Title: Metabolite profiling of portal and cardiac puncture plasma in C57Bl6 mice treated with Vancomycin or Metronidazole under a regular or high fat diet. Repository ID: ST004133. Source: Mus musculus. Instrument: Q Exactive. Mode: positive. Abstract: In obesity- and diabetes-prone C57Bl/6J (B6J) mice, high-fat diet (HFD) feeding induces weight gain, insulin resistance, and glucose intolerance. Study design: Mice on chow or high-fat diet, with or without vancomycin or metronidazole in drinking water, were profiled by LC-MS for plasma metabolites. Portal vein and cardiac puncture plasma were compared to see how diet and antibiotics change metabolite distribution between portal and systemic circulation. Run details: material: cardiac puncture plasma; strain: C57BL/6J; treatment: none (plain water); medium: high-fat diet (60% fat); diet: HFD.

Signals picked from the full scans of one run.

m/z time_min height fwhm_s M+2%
243.157 1.82 1.0e7 3 -
281.136 1.82 6.2e6 3 -
338.339 1.83 3.5e6 3 -
355.206 1.83 1.1e7 3 3
226.179 1.83 4.9e6 3 -
228.194 1.83 3.3e6 4 -
264.179 1.83 2.9e6 3 -
315.214 1.84 2.4e8 3 2
229.142 1.84 4.4e7 3 1
350.251 1.84 5.8e6 5 2
387.189 1.84 3.3e6 3 -
378.282 1.84 3.1e6 5 -
269.134 1.84 3.0e6 3 -
247.152 1.84 2.6e7 3 1
333.224 1.84 2.5e7 3 3
213.147 1.84 4.7e6 5 -
290.194 1.85 3.9e6 6 -
301.198 1.87 3.2e7 3 2
336.235 1.87 3.2e6 3 -
319.209 1.87 1.5e7 2 3
460.213 1.87 1.3e7 3 4
215.126 1.87 8.0e6 3 17
233.137 1.87 3.9e6 3 -
259.152 1.87 4.2e7 5 1
265.001 1.87 3.2e7 3 -
241.142 1.87 4.4e6 6 -
276.178 1.87 4.2e6 3 -
374.140 1.87 4.0e6 3 -
216.122 1.88 1.2e7 3 -
123.080 1.88 4.5e6 3 -
322.220 1.89 7.8e6 3 -
199.095 1.89 7.5e6 5 -
327.175 1.89 6.0e6 3 -
159.064 1.89 4.3e6 4 -
287.183 1.89 2.0e8 3 2
202.106 1.89 4.8e7 2 1
245.137 1.89 4.6e7 4 1
305.193 1.89 2.0e7 3 2
185.080 1.89 7.2e6 3 -
201.111 1.89 6.1e6 4 72
315.131 1.89 4.2e6 5 -
262.163 1.90 5.6e6 3 -
187.095 1.91 1.4e8 2 1
169.085 1.91 6.4e7 2 -
204.122 1.91 3.8e7 2 1
151.074 1.91 3.1e7 2 -
123.080 1.91 2.7e7 2 -
273.167 1.91 1.1e8 3 1
141.090 1.91 6.4e6 3 -
308.204 1.91 5.6e6 2 -
230.137 1.91 3.8e6 3 -
414.171 1.91 2.8e6 2 -
213.111 1.92 1.8e7 2 -
432.182 1.92 3.0e6 2 -
231.121 1.92 2.3e7 2 1
291.178 1.92 1.3e7 3 1
255.157 1.92 1.2e7 3 -
217.106 1.92 1.2e7 2 -
277.162 1.92 4.4e6 2 -
173.080 1.92 3.5e6 3 -
615.427 1.92 3.0e6 2 11
227.126 1.93 2.4e7 4 1
372.125 1.93 1.4e7 2 4
271.152 1.93 4.9e6 3 -
686.463 1.93 5.7e7 2 10
228.194 1.93 1.1e7 2 -
231.071 1.99 2.3e7 7 1
188.065 1.99 1.4e7 6 1
199.045 1.99 5.4e6 6 -
156.039 1.99 5.1e6 4 -
169.085 2.09 4.5e6 3 -
273.167 2.28 4.2e7 3 1
291.178 2.28 8.1e6 3 2
255.157 2.28 7.7e6 5 1
203.090 2.30 3.0e6 5 2
199.095 2.30 6.0e6 3 -
259.152 2.31 9.7e6 2 2
169.085 2.31 6.8e6 3 -
151.074 2.31 3.5e6 3 -
241.142 2.31 3.3e6 3 -
173.080 2.31 2.8e6 2 -
243.121 2.31 3.9e6 2 6
123.080 2.31 3.4e6 4 -
301.116 2.31 2.9e6 5 -
228.194 2.31 3.2e7 2 1
245.136 2.31 3.1e7 3 1
227.126 2.31 2.9e7 3 1
263.147 2.31 3.9e6 3 -
214.179 2.32 8.1e6 2 -
244.189 2.32 2.9e6 2 -
207.158 2.33 3.2e6 3 12
615.427 2.33 3.5e6 4 7
231.071 2.34 3.5e7 4 1
188.065 2.34 1.9e7 4 1
213.111 2.34 1.2e7 5 1
199.045 2.34 6.2e6 4 -
156.039 2.34 5.4e6 4 -
231.121 2.34 4.9e6 9 -
394.219 2.40 5.4e6 5 3
287.194 2.51 7.9e6 17 -
127.049 2.80 6.2e6 20 -
113.034 2.91 9.5e6 3 -
220.116 2.93 5.5e6 18 1
113.034 3.08 1.3e7 20 -
245.075 3.08 4.1e6 22 -
686.463 3.26 1.8e7 28 -
124.086 3.37 4.0e6 6 -
616.171 3.40 9.6e6 9 -
669.175 3.40 9.3e6 8 32
159.050 3.44 3.2e6 4 -
159.050 3.52 7.6e6 4 -
159.050 3.57 9.3e6 3 -
159.050 3.61 1.0e7 3 -
153.040 3.62 4.8e6 3 -
153.040 3.65 6.4e6 2 -
153.040 3.66 6.9e6 1 -
123.055 3.70 3.9e7 11 -
153.040 3.78 1.2e7 8 -
153.040 3.82 1.2e7 5 -
151.096 3.86 3.6e6 16 -
90.054 4.09 3.1e6 1 -
133.060 4.09 1.9e7 1 -
90.054 4.13 9.2e6 2 -
133.060 4.15 6.6e7 6 1
115.049 4.15 4.4e7 6 -
90.054 4.15 1.2e7 3 1
134.063 4.15 3.3e6 5 -
475.834 4.16 1.2e7 8 95
473.836 4.16 3.9e6 8 -
479.830 4.16 3.8e6 8 -
90.054 4.18 1.0e7 3 -
141.017 4.22 3.0e6 10 -
245.075 4.23 8.1e6 13 -
195.122 4.24 5.7e6 13 -
153.065 4.34 4.9e6 4 -
139.049 4.51 4.3e6 2 -
139.049 4.54 5.8e6 4 1
79.021 4.65 3.6e6 1 -
130.158 4.67 2.9e6 13 -
244.062 4.67 3.5e6 10 4
79.021 4.68 1.4e8 1 -
157.034 4.69 4.0e6 2 -
79.021 4.69 4.6e8 1 -
81.016 4.70 5.1e7 2 -
79.021 4.71 1.9e9 1 -
74.096 4.71 3.9e6 6 -
79.021 4.73 3.1e9 2 -
79.021 4.74 3.3e9 2 -
80.020 4.74 2.7e7 3 -
158.034 4.77 4.6e6 9 -
80.020 4.77 2.9e7 2 -
120.047 4.77 4.7e6 14 -
81.016 4.77 1.9e8 2 -
157.034 4.78 3.0e8 9 -
159.030 4.78 2.8e7 6 -
79.021 4.80 3.4e9 2 5
80.020 4.80 3.0e7 7 -
158.038 4.80 1.2e7 9 -
79.018 4.82 2.3e7 7 -
81.025 4.82 7.0e6 3 -
81.016 4.86 1.3e8 2 -
159.027 4.88 2.7e7 6 -
81.025 4.89 4.8e6 5 -
79.021 4.90 1.7e9 1 -
273.082 4.90 3.5e6 4 -
137.045 4.91 2.9e8 9 -
138.042 4.93 4.1e6 9 -
79.021 4.96 9.7e8 1 -
291.068 4.96 6.8e6 3 -
198.096 4.97 2.1e7 9 -
180.086 4.97 8.2e6 9 -
203.051 4.98 3.7e7 10 -
153.065 4.98 3.4e7 2 -
269.086 4.99 5.6e7 5 -
154.049 4.99 3.3e6 4 -
154.068 5.00 3.0e6 5 -
627.529 5.01 1.5e7 4 11
79.021 5.01 5.1e8 2 -
79.021 5.06 3.7e8 2 -
79.021 5.07 3.2e8 2 -
268.102 5.08 8.8e7 5 1
136.061 5.08 2.9e6 5 -
603.531 5.08 2.8e6 3 16
79.021 5.11 2.4e8 1 -
79.021 5.12 2.6e8 4 -
79.021 5.16 2.0e8 2 -
203.051 5.18 6.6e6 6 -
81.016 5.21 8.1e6 2 -
79.021 5.22 1.6e8 3 -
257.072 5.22 7.1e6 8 -
79.021 5.27 1.3e8 2 -
81.016 5.30 5.5e6 3 -
79.021 5.32 1.0e8 2 -
79.021 5.33 1.0e8 1 -
81.016 5.35 5.1e6 6 -
79.021 5.36 9.7e7 2 -
244.077 5.44 3.6e6 5 1
79.021 5.45 7.7e7 2 -
79.021 5.50 6.4e7 3 -
776.551 5.50 6.6e6 3 -
